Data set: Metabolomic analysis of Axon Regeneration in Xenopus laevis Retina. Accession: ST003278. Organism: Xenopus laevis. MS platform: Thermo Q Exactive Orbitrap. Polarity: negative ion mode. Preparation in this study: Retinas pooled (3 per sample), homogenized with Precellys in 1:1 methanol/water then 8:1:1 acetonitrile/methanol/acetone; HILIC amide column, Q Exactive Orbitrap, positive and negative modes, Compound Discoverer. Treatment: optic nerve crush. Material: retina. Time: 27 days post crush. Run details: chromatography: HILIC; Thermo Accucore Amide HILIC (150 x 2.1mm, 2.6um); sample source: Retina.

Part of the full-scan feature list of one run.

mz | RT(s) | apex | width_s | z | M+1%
208.9874 | 184 | 4.1e3 | 16 | - | -
197.8145 | 184 | 3.7e3 | 8 | - | -
112.9827 | 185 | 3.7e3 | 13 | - | -
186.0013 | 188 | 2.6e4 | 4 | - | -
155.9696 | 188 | 1.2e4 | 4 | - | -
179.9020 | 188 | 8.6e3 | 5 | - | -
105.0181 | 188 | 8.5e3 | 4 | - | -
307.9607 | 188 | 6.0e3 | 9 | - | -
789.4681 | 188 | 3.3e3 | 17 | - | -
190.9278 | 189 | 4.1e4 | 8 | - | -
136.8609 | 189 | 3.4e4 | 8 | - | -
255.8221 | 189 | 2.9e4 | 8 | - | -
257.8192 | 189 | 2.9e4 | 8 | - | -
148.0064 | 189 | 2.8e4 | 9 | - | -
180.9723 | 189 | 2.5e4 | 4 | - | -
107.9926 | 189 | 2.5e4 | 5 | - | -
113.9877 | 189 | 2.4e4 | 28 | - | -
196.8108 | 189 | 2.4e4 | 15 | - | -
200.1188 | 189 | 2.2e4 | 10 | - | -
221.8002 | 189 | 2.1e4 | 9 | - | -
137.0081 | 189 | 2.0e4 | 6 | - | -
219.0965 | 189 | 2.0e4 | 10 | - | -
223.7983 | 189 | 1.9e4 | 9 | - | -
123.9009 | 189 | 1.7e4 | 10 | - | -
93.0066 | 189 | 1.6e4 | 4 | - | -
189.9310 | 189 | 1.6e4 | 4 | - | -
158.8458 | 189 | 1.5e4 | 8 | - | -
209.8333 | 189 | 1.2e4 | 8 | - | -
173.0843 | 189 | 1.2e4 | 9 | 1 | 10
194.9880 | 189 | 1.2e4 | 25 | - | -
225.7954 | 189 | 1.0e4 | 15 | - | -
129.9747 | 189 | 1.0e4 | 3 | - | -
259.8163 | 189 | 9.2e3 | 8 | - | -
214.8795 | 189 | 8.9e3 | 6 | - | -
178.8147 | 189 | 8.3e3 | 8 | - | -
142.8956 | 189 | 7.8e3 | 9 | - | -
235.9259 | 189 | 7.6e3 | 4 | - | -
166.8323 | 189 | 7.2e3 | 8 | - | -
176.8166 | 189 | 7.0e3 | 8 | - | -
211.0646 | 189 | 6.5e3 | 8 | - | -
305.9632 | 189 | 6.0e3 | 8 | - | -
232.1089 | 189 | 5.8e3 | 19 | - | -
182.8960 | 189 | 5.7e3 | 8 | - | -
196.9464 | 189 | 5.6e3 | 14 | - | -
259.0498 | 189 | 5.2e3 | 9 | - | -
221.8521 | 189 | 4.8e3 | 4 | - | -
219.8550 | 189 | 4.1e3 | 5 | - | -
197.8892 | 189 | 4.0e3 | 4 | - | -
169.8732 | 189 | 3.7e3 | 18 | - | -
144.8939 | 189 | 3.7e3 | 8 | - | -
117.0182 | 189 | 3.4e3 | 5 | - | -
215.8681 | 189 | 3.1e3 | 10 | - | -
202.8019 | 189 | 3.0e3 | 7 | - | -
172.0911 | 190 | 7.6e3 | 26 | - | -
146.9650 | 190 | 6.4e3 | 7 | - | -
199.8102 | 190 | 3.1e3 | 7 | - | -
157.9667 | 190 | 2.8e3 | 22 | - | -
156.0558 | 192 | 3.6e3 | 8 | - | -
126.8799 | 192 | 3.5e3 | 18 | - | -
227.7934 | 192 | 2.6e3 | 9 | - | -
180.9723 | 193 | 3.8e4 | 3 | - | -
151.0252 | 193 | 2.5e4 | 4 | - | -
248.9604 | 193 | 2.2e4 | 4 | - | -
186.0013 | 193 | 2.2e4 | 5 | - | -
180.8989 | 193 | 1.7e4 | 8 | - | -
170.8700 | 193 | 1.6e4 | 8 | - | -
189.9309 | 193 | 1.4e4 | 3 | - | -
316.9479 | 193 | 1.3e4 | 4 | - | -
231.9314 | 193 | 1.1e4 | 9 | - | -
172.8671 | 193 | 8.9e3 | 10 | - | -
112.9823 | 193 | 8.0e3 | 15 | - | -
172.0833 | 193 | 7.4e3 | 8 | - | -
384.9356 | 193 | 7.3e3 | 4 | - | -
105.0180 | 193 | 6.3e3 | 4 | - | -
325.1844 | 193 | 5.3e3 | 10 | - | -
114.0162 | 193 | 4.9e3 | 7 | - | -
170.9434 | 193 | 4.2e3 | 7 | - | -
119.9458 | 193 | 4.0e3 | 7 | - | -
321.1028 | 193 | 3.9e3 | 10 | - | -
238.9315 | 193 | 3.5e3 | 6 | - | -
192.9282 | 193 | 3.5e3 | 12 | - | -
332.9219 | 193 | 3.4e3 | 4 | - | -
452.9231 | 193 | 2.9e3 | 7 | - | -
118.0134 | 194 | 1.2e4 | 5 | - | -
130.9556 | 194 | 6.9e3 | 4 | - | -
88.0027 | 194 | 5.0e3 | 4 | - | -
267.9529 | 194 | 5.0e3 | 6 | - | -
311.1687 | 194 | 4.0e3 | 20 | - | -
234.9873 | 194 | 3.7e3 | 5 | - | -
214.0214 | 194 | 3.3e3 | 7 | - | -
98.9056 | 194 | 3.2e3 | 5 | - | -
118.9296 | 194 | 2.8e3 | 7 | - | -
92.0058 | 200 | 3.5e4 | 4 | - | -
193.8150 | 200 | 1.9e4 | 4 | - | -
112.9814 | 201 | 3.5e3 | 6 | - | -
190.9278 | 202 | 4.1e4 | 7 | - | -
107.9926 | 202 | 2.8e4 | 4 | - | -
144.9908 | 202 | 1.2e4 | 7 | - | -
138.8591 | 202 | 1.2e4 | 5 | - | -
159.8685 | 202 | 7.0e3 | 4 | - | -
102.9556 | 202 | 6.2e3 | 9 | - | -
187.8603 | 203 | 1.2e4 | 6 | - | -
180.9723 | 205 | 4.7e4 | 6 | 1 | 3
137.0081 | 205 | 2.2e4 | 8 | - | -
196.9464 | 205 | 6.8e3 | 8 | - | -
332.9220 | 205 | 4.7e3 | 7 | - | -
119.9458 | 205 | 4.2e3 | 6 | - | -
339.2000 | 205 | 3.2e3 | 7 | - | -
804.5768 | 205 | 3.2e3 | 7 | - | -
197.9626 | 205 | 3.2e3 | 6 | - | -
104.9526 | 205 | 2.7e3 | 6 | - | -
164.8353 | 206 | 5.2e4 | 4 | - | -
82.9706 | 206 | 4.3e4 | 10 | - | -
187.8604 | 206 | 3.6e4 | 5 | - | -
148.0064 | 206 | 3.4e4 | 9 | 1 | 4
128.9585 | 206 | 3.1e4 | 4 | - | -
248.9604 | 206 | 2.8e4 | 8 | 1 | 7
257.8191 | 206 | 2.8e4 | 4 | - | -
186.1030 | 206 | 2.6e4 | 7 | - | -
193.8150 | 206 | 2.6e4 | 6 | - | -
180.8989 | 206 | 2.4e4 | 4 | - | -
151.0252 | 206 | 2.3e4 | 4 | - | -
186.0013 | 206 | 2.2e4 | 4 | - | -
107.9926 | 206 | 2.2e4 | 6 | - | -
207.8362 | 206 | 2.1e4 | 4 | - | -
189.8574 | 206 | 2.0e4 | 4 | - | -
255.8220 | 206 | 2.0e4 | 4 | - | -
421.2268 | 206 | 1.9e4 | 8 | 1 | 26
189.9309 | 206 | 1.9e4 | 8 | - | -
231.9314 | 206 | 1.8e4 | 9 | - | -
68.9944 | 206 | 1.8e4 | 29 | - | -
157.8702 | 206 | 1.7e4 | 4 | - | -
105.0181 | 206 | 1.5e4 | 3 | - | -
129.9747 | 206 | 1.4e4 | 8 | - | -
316.9479 | 206 | 1.4e4 | 8 | - | -
172.8671 | 206 | 1.3e4 | 4 | - | -
158.8458 | 206 | 1.3e4 | 4 | - | -
146.9376 | 206 | 1.1e4 | 4 | - | -
159.8685 | 206 | 9.9e3 | 4 | - | -
172.0835 | 206 | 8.7e3 | 6 | - | -
384.9356 | 206 | 7.9e3 | 8 | - | -
182.8960 | 206 | 7.8e3 | 4 | - | -
209.8333 | 206 | 7.2e3 | 4 | - | -
179.9020 | 206 | 6.5e3 | 4 | - | -
264.9345 | 206 | 6.1e3 | 4 | - | -
114.0162 | 206 | 5.4e3 | 5 | - | -
126.9348 | 206 | 5.3e3 | 10 | - | -
146.9650 | 206 | 5.1e3 | 10 | - | -
128.9319 | 206 | 5.0e3 | 4 | - | -
136.9088 | 206 | 5.0e3 | 14 | - | -
245.9471 | 206 | 5.0e3 | 4 | - | -
158.9777 | 206 | 4.9e3 | 8 | - | -
182.0218 | 206 | 4.7e3 | 12 | - | -
249.9420 | 206 | 4.6e3 | 10 | - | -
250.1115 | 206 | 4.3e3 | 8 | - | -
145.9407 | 206 | 4.3e3 | 12 | - | -
150.9406 | 206 | 3.7e3 | 10 | - | -
188.9325 | 206 | 3.5e3 | 16 | - | -
144.8939 | 206 | 3.4e3 | 18 | - | -
115.0025 | 206 | 3.4e3 | 10 | - | -
293.0894 | 206 | 3.4e3 | 36 | - | -
232.1089 | 206 | 3.4e3 | 5 | - | -
89.0231 | 206 | 3.3e3 | 4 | - | -
164.0040 | 206 | 3.2e3 | 3 | - | -
789.4241 | 206 | 3.1e3 | 12 | - | -
181.8991 | 206 | 3.0e3 | 10 | - | -
107.9846 | 206 | 2.9e3 | 9 | - | -
167.9309 | 206 | 2.6e3 | 24 | - | -
105.0181 | 209 | 4.6e3 | 5 | - | -
227.7936 | 210 | 4.6e3 | 7 | - | -
135.0301 | 210 | 3.0e3 | 17 | - | -
223.7982 | 211 | 1.9e4 | 16 | - | -
235.9259 | 211 | 1.2e4 | 7 | - | -
225.7954 | 211 | 1.2e4 | 8 | - | -
209.8333 | 211 | 1.1e4 | 8 | - | -
191.8545 | 211 | 6.6e3 | 8 | - | -
214.8795 | 211 | 5.4e3 | 7 | - | -
180.9724 | 212 | 3.5e4 | 5 | - | -
137.0081 | 212 | 1.7e4 | 5 | - | -
225.8970 | 212 | 5.1e3 | 4 | - | -
176.8166 | 212 | 5.1e3 | 6 | - | -
224.8266 | 212 | 4.6e3 | 6 | - | -
422.2303 | 212 | 4.4e3 | 23 | - | -
215.8681 | 212 | 4.3e3 | 6 | - | -
217.8652 | 212 | 3.1e3 | 5 | - | -
300.0969 | 213 | 5.8e3 | 5 | - | -
164.0040 | 213 | 4.4e3 | 8 | - | -
193.8150 | 214 | 3.1e4 | 9 | - | -
144.9908 | 214 | 1.2e4 | 6 | - | -
105.0181 | 214 | 5.0e3 | 4 | - | -
158.9777 | 214 | 4.2e3 | 8 | - | -
82.9706 | 216 | 3.3e4 | 9 | - | -
221.8002 | 221 | 2.3e4 | 16 | - | -
218.8168 | 221 | 5.4e3 | 16 | - | -
159.8685 | 222 | 1.0e4 | 5 | - | -
220.8139 | 222 | 6.1e3 | 16 | - | -
391.1891 | 222 | 4.1e3 | 9 | - | -
190.9278 | 223 | 5.4e4 | 7 | - | -
257.8191 | 223 | 4.8e4 | 7 | - | -
136.8609 | 223 | 4.6e4 | 7 | - | -
255.8220 | 223 | 4.5e4 | 7 | - | -
193.8150 | 223 | 3.9e4 | 7 | - | -
180.9723 | 223 | 3.8e4 | 5 | - | -
157.8715 | 223 | 3.2e4 | 7 | - | -
207.8363 | 223 | 3.0e4 | 5 | - | -
158.8458 | 223 | 2.9e4 | 7 | - | -
248.9604 | 223 | 2.9e4 | 5 | - | -
148.0064 | 223 | 2.8e4 | 7 | - | -
189.9309 | 223 | 2.8e4 | 7 | - | -
205.8392 | 223 | 2.6e4 | 6 | - | -
170.8700 | 223 | 2.4e4 | 6 | - | -
107.9926 | 223 | 2.4e4 | 3 | - | -
524.2784 | 223 | 2.2e4 | 5 | 1 | 26
105.0181 | 223 | 2.2e4 | 3 | - | -
138.8591 | 223 | 2.2e4 | 7 | - | -
180.8989 | 223 | 2.0e4 | 6 | - | -
186.1030 | 223 | 1.9e4 | 7 | - | -
259.8163 | 223 | 1.6e4 | 7 | - | -
316.9480 | 223 | 1.6e4 | 6 | - | -
421.2268 | 223 | 1.4e4 | 7 | - | -
135.9699 | 223 | 1.3e4 | 4 | - | -
146.9376 | 223 | 1.3e4 | 7 | - | -
144.9908 | 223 | 1.2e4 | 12 | - | -
129.9747 | 223 | 1.1e4 | 3 | - | -
179.9020 | 223 | 9.6e3 | 7 | - | -
182.8960 | 223 | 8.9e3 | 6 | - | -
142.8956 | 223 | 8.5e3 | 6 | - | -
173.0843 | 223 | 8.5e3 | 6 | - | -
384.9356 | 223 | 7.9e3 | 6 | - | -
151.0252 | 223 | 7.1e3 | 5 | - | -
203.7986 | 223 | 6.7e3 | 8 | - | -
118.0134 | 223 | 6.6e3 | 5 | - | -
185.8650 | 223 | 6.4e3 | 8 | - | -
307.9608 | 223 | 5.9e3 | 6 | - | -
211.0647 | 223 | 5.8e3 | 6 | - | -
170.9434 | 223 | 5.1e3 | 5 | - | -
196.9464 | 223 | 4.9e3 | 4 | - | -
305.9633 | 223 | 4.8e3 | 7 | - | -
219.8550 | 223 | 4.7e3 | 5 | - | -
114.0162 | 223 | 4.3e3 | 16 | - | -
169.8732 | 223 | 4.3e3 | 8 | - | -
298.0965 | 223 | 4.2e3 | 10 | - | -
238.9315 | 223 | 3.8e3 | 7 | - | -
241.7578 | 223 | 3.7e3 | 16 | - | -
221.8520 | 223 | 3.6e3 | 4 | - | -
159.8778 | 223 | 3.6e3 | 16 | - | -
104.9526 | 223 | 3.6e3 | 5 | - | -
88.0027 | 223 | 3.4e3 | 8 | - | -
284.0809 | 223 | 3.3e3 | 6 | - | -
162.9019 | 223 | 3.2e3 | 5 | - | -
91.0256 | 223 | 3.2e3 | 7 | - | -
270.0653 | 223 | 3.1e3 | 7 | - | -
130.9556 | 223 | 3.1e3 | 5 | - | -
119.9458 | 223 | 3.1e3 | 23 | - | -
243.7551 | 223 | 3.0e3 | 15 | - | -
171.8702 | 223 | 2.9e3 | 7 | - | -
267.9530 | 223 | 2.9e3 | 7 | - | -
256.8220 | 223 | 2.7e3 | 8 | - | -
789.4370 | 223 | 2.7e3 | 43 | - | -
231.9314 | 224 | 1.8e4 | 5 | - | -
172.8671 | 224 | 1.7e4 | 7 | - | -
166.8323 | 224 | 1.6e4 | 7 | - | -
178.8147 | 224 | 7.9e3 | 7 | - | -
126.9348 | 224 | 6.9e3 | 10 | - | -
204.9436 | 224 | 6.4e3 | 6 | - | -
176.8166 | 224 | 6.4e3 | 7 | - | -
264.9346 | 224 | 6.0e3 | 5 | - | -
206.0124 | 224 | 5.7e3 | 9 | - | -
126.8799 | 224 | 5.5e3 | 9 | - | -
146.9649 | 224 | 4.9e3 | 8 | - | -
182.0218 | 224 | 4.8e3 | 6 | - | -
174.0939 | 224 | 4.6e3 | 6 | - | -
260.1405 | 224 | 4.4e3 | 5 | - | -
258.9158 | 224 | 4.0e3 | 13 | - | -
261.8131 | 224 | 2.9e3 | 7 | - | -
248.9604 | 228 | 3.4e4 | 5 | - | -
316.9480 | 228 | 1.9e4 | 5 | - | -
137.0081 | 228 | 1.1e4 | 5 | - | -
129.9747 | 228 | 9.5e3 | 15 | - | -
196.9464 | 228 | 4.7e3 | 8 | - | -
452.9230 | 228 | 4.2e3 | 25 | - | -
189.8574 | 230 | 2.1e4 | 8 | - | -
186.0013 | 230 | 1.1e4 | 9 | - | -
235.9258 | 230 | 4.7e3 | 8 | - | -
332.9220 | 230 | 4.5e3 | 7 | - | -
151.0252 | 230 | 3.5e3 | 8 | - | -
146.9650 | 230 | 3.4e3 | 7 | - | -
249.9420 | 230 | 3.1e3 | 14 | - | -
82.9706 | 233 | 2.9e4 | 10 | - | -
170.9960 | 233 | 3.7e3 | 21 | - | -
84.9499 | 236 | 3.6e4 | 3 | - | -
187.8603 | 236 | 2.4e4 | 7 | - | -
105.0181 | 236 | 1.2e4 | 5 | - | -
88.0027 | 236 | 3.5e3 | 6 | - | -
80.9731 | 236 | 2.8e3 | 12 | - | -
384.9355 | 237 | 8.1e3 | 4 | - | -
102.9556 | 237 | 7.2e3 | 6 | - | -
612.3310 | 237 | 5.4e3 | 15 | 1 | 39
170.8701 | 243 | 3.7e4 | 3 | - | -
180.9724 | 243 | 2.8e4 | 3 | - | -
189.9310 | 243 | 2.8e4 | 3 | - | -
158.8458 | 243 | 2.8e4 | 3 | - | -
128.9585 | 243 | 2.3e4 | 3 | - | -
180.8990 | 243 | 2.3e4 | 3 | - | -
172.8671 | 243 | 2.2e4 | 3 | - | -
248.9604 | 243 | 2.0e4 | 3 | - | -
157.8716 | 243 | 1.4e4 | 5 | - | -
146.9377 | 243 | 1.4e4 | 5 | - | -
166.8323 | 243 | 1.2e4 | 4 | - | -
221.8001 | 243 | 1.0e4 | 13 | - | -
223.7984 | 243 | 1.0e4 | 5 | - | -
179.9020 | 243 | 1.0e4 | 3 | - | -
126.8799 | 243 | 8.3e3 | 3 | - | -
157.8702 | 243 | 8.2e3 | 4 | - | -
145.9408 | 243 | 7.9e3 | 4 | - | -
191.8545 | 243 | 6.9e3 | 5 | - | -
225.7955 | 243 | 6.7e3 | 5 | - | -
136.9088 | 243 | 6.6e3 | 4 | - | -
209.8333 | 243 | 6.0e3 | 4 | - | -
150.0412 | 243 | 5.9e3 | 5 | - | -
204.9436 | 243 | 5.3e3 | 5 | - | -
235.9259 | 243 | 5.2e3 | 12 | - | -
128.8770 | 243 | 4.8e3 | 5 | - | -
125.8991 | 243 | 4.5e3 | 5 | - | -
192.9282 | 243 | 4.0e3 | 17 | - | -
176.8166 | 243 | 3.9e3 | 5 | - | -
250.1117 | 243 | 3.7e3 | 4 | - | -
307.9608 | 243 | 3.2e3 | 10 | - | -
144.8939 | 243 | 3.1e3 | 12 | - | -
249.9418 | 243 | 3.0e3 | 9 | - | -
185.8650 | 243 | 2.9e3 | 9 | - | -
267.0737 | 243 | 2.8e3 | 14 | - | -
161.8748 | 243 | 2.8e3 | 9 | - | -
123.9009 | 244 | 1.1e4 | 5 | - | -
107.9927 | 244 | 9.7e3 | 5 | - | -
421.2269 | 244 | 6.1e3 | 4 | - | -
196.9464 | 244 | 4.4e3 | 7 | - | -
142.8956 | 244 | 4.4e3 | 7 | - | -
566.3465 | 244 | 3.1e3 | 7 | - | -
92.0057 | 247 | 3.2e4 | 10 | - | -
93.0066 | 247 | 1.2e4 | 16 | - | -
320.9889 | 247 | 4.3e3 | 8 | - | -
102.9555 | 248 | 5.9e3 | 5 | - | -
214.1345 | 248 | 4.4e3 | 7 | - | -
180.9723 | 249 | 2.8e4 | 5 | - | -
248.9604 | 249 | 2.1e4 | 5 | - | -
316.9479 | 249 | 1.2e4 | 5 | - | -
138.8591 | 249 | 8.6e3 | 5 | - | -
123.9009 | 249 | 5.9e3 | 6 | - | -
368.9739 | 249 | 2.7e3 | 9 | - | -
190.9278 | 250 | 4.2e4 | 4 | - | -
170.8700 | 250 | 3.3e4 | 10 | - | -
158.9776 | 250 | 1.7e4 | 10 | - | -
179.9020 | 250 | 1.5e4 | 6 | - | -
161.8415 | 250 | 1.3e4 | 6 | - | -
129.9933 | 250 | 9.7e3 | 6 | - | -
126.8799 | 250 | 6.7e3 | 6 | - | -
182.8960 | 250 | 6.7e3 | 10 | - | -
384.9355 | 250 | 6.5e3 | 5 | - | -
322.9861 | 250 | 5.0e3 | 6 | - | -
150.0411 | 250 | 4.8e3 | 9 | - | -
131.9903 | 250 | 4.8e3 | 8 | - | -
273.0044 | 250 | 4.3e3 | 12 | - | -
275.0014 | 250 | 4.1e3 | 10 | - | -
245.0769 | 250 | 3.7e3 | 9 | - | -
118.9296 | 250 | 3.4e3 | 7 | - | -
235.0480 | 250 | 3.3e3 | 12 | - | -
370.9709 | 250 | 3.0e3 | 10 | - | -
248.8869 | 250 | 2.9e3 | 6 | - | -
255.1058 | 250 | 2.8e3 | 7 | - | -
789.4439 | 250 | 2.6e3 | 23 | - | -
82.9528 | 251 | 2.2e4 | 4 | - | -
159.8441 | 252 | 6.6e3 | 7 | - | -
68.9944 | 253 | 5.2e3 | 10 | - | -
193.8149 | 254 | 5.3e4 | 6 | - | -
158.8458 | 254 | 4.5e4 | 4 | - | -
161.8414 | 254 | 4.1e4 | 7 | - | -
259.8162 | 254 | 3.4e4 | 4 | - | -
225.0191 | 254 | 1.4e4 | 4 | - | -
227.0161 | 254 | 1.0e4 | 9 | - | -
148.9487 | 254 | 9.2e3 | 4 | - | -
203.7985 | 254 | 7.9e3 | 10 | - | -
258.8189 | 254 | 7.5e3 | 4 | - | -
253.8266 | 254 | 7.2e3 | 4 | - | -
261.8132 | 254 | 5.3e3 | 5 | - | -
229.0133 | 254 | 4.1e3 | 7 | - | -
135.9118 | 254 | 3.6e3 | 17 | - | -
104.9526 | 254 | 3.6e3 | 21 | - | -
306.9193 | 254 | 3.1e3 | 7 | - | -
150.9459 | 254 | 2.9e3 | 6 | - | -
177.8440 | 258 | 2.8e3 | 23 | - | -
134.8638 | 265 | 2.5e4 | 6 | - | -
82.9528 | 266 | 2.6e4 | 5 | - | -
102.9556 | 266 | 1.1e4 | 4 | - | -
180.9723 | 269 | 1.7e4 | 4 | - | -
173.8673 | 269 | 2.9e3 | 14 | - | -
82.9528 | 270 | 2.8e4 | 8 | - | -
105.0181 | 270 | 6.6e3 | 9 | - | -
137.0080 | 270 | 5.1e3 | 4 | - | -
160.8375 | 270 | 3.7e3 | 4 | - | -
